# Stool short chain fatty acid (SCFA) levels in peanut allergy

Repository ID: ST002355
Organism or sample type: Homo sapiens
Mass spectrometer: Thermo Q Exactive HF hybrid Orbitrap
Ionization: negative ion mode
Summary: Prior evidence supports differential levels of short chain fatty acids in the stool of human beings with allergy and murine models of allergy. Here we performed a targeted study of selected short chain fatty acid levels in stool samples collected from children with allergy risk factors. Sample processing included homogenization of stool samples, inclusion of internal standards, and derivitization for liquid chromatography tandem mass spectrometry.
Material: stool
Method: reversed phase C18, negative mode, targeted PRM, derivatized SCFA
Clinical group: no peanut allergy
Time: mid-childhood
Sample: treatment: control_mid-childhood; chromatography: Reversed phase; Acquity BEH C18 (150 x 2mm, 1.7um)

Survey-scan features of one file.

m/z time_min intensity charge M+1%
305.9178 7.56 7.5e3 - -
242.8745 7.56 7.4e3 - -
309.8796 7.56 6.8e3 - -
311.8520 7.56 6.2e3 - -
208.0359 7.56 1.4e4 - -
325.9012 7.56 9.0e3 - -
269.8451 7.56 6.6e3 - -
185.0812 7.56 6.0e3 - -
364.1881 7.57 1.6e4 - -
170.9863 7.57 1.4e4 - -
376.1677 7.57 7.6e3 - -
367.1876 7.58 6.2e3 - -
263.0348 7.58 6.2e3 - -
218.9820 7.58 6.0e3 - -
174.9142 7.58 9.5e3 - -
207.8773 7.58 8.1e3 - -
259.8559 7.58 7.7e3 - -
274.0203 7.59 7.0e3 - -
285.0367 7.59 6.5e3 - -
297.0167 7.60 7.5e3 - -
190.9930 7.60 1.1e4 - -
333.9381 7.60 6.4e3 - -
209.9205 7.61 9.5e3 - -
343.0223 7.61 5.8e3 - -
174.9967 7.62 9.6e3 - -
317.9451 7.62 6.5e3 - -
242.0798 7.62 6.0e3 - -
174.9141 7.63 9.4e3 - -
226.9272 7.63 6.4e3 - -
229.9008 7.63 6.0e3 - -
262.9760 7.63 2.4e4 - -
209.9207 7.63 1.4e4 - -
170.9866 7.63 1.2e4 - -
235.0198 7.63 9.5e3 - -
172.8313 7.63 6.1e3 - -
191.0191 7.64 8.0e3 - -
321.9116 7.64 6.5e3 - -
164.8955 7.64 8.7e3 - -
346.9973 7.64 6.2e3 - -
235.9901 7.65 2.2e4 - -
190.9930 7.65 1.1e4 - -
433.8713 7.66 9.0e3 - -
377.0444 7.66 5.9e3 - -
320.8909 7.66 1.0e4 - -
291.8837 7.66 7.2e3 - -
271.0411 7.66 7.2e3 - -
235.8609 7.67 2.3e4 - -
317.8304 7.67 7.9e3 - -
209.9204 7.67 1.1e4 - -
337.0296 7.67 5.9e3 - -
168.9802 7.67 6.3e3 - -
233.0241 7.67 6.0e3 - -
243.0090 7.67 5.8e3 - -
201.9056 7.68 1.1e4 - -
267.0262 7.68 5.9e3 - -
193.9261 7.69 7.8e3 - -
191.0190 7.70 6.3e3 - -
365.0078 7.71 7.0e3 - -
194.8550 7.71 6.5e3 - -
242.8745 7.71 6.2e3 - -
222.8989 7.71 6.4e3 - -
217.8835 7.71 6.0e3 - -
223.0280 7.72 2.2e4 - -
190.9930 7.72 1.6e4 - -
170.9866 7.72 1.5e4 - -
209.9208 7.72 1.1e4 - -
305.9178 7.72 6.5e3 - -
186.8873 7.72 5.9e3 - -
266.0783 7.72 1.7e4 - -
179.0706 7.73 7.3e3 - -
315.1812 7.73 6.8e3 - -
189.1126 7.73 1.2e4 - -
164.8964 7.73 8.6e3 - -
168.0294 7.73 8.5e3 - -
355.0202 7.74 6.6e3 - -
181.0110 7.74 6.4e3 - -
309.8796 7.74 6.4e3 - -
235.8612 7.74 2.3e4 - -
301.0315 7.74 6.4e3 - -
297.0004 7.74 6.2e3 - -
154.0136 7.74 5.9e3 - -
256.0494 7.74 5.8e3 - -
314.8740 7.75 6.5e3 - -
312.1722 7.76 6.4e3 - -
179.0342 7.76 1.1e4 - -
217.0125 7.76 6.4e3 - -
195.0021 7.76 6.1e3 - -
269.8451 7.77 6.1e3 - -
185.0024 7.77 6.0e3 - -
230.9886 7.77 5.9e3 - -
300.9916 7.77 7.6e3 - -
191.0188 7.77 6.5e3 - -
287.9127 7.77 6.4e3 - -
202.9968 7.77 5.9e3 - -
174.9141 7.78 9.2e3 - -
407.1210 7.78 6.9e3 - -
292.0063 7.79 7.9e3 - -
297.0166 7.79 7.6e3 - -
257.9189 7.79 6.3e3 - -
335.0338 7.79 6.2e3 - -
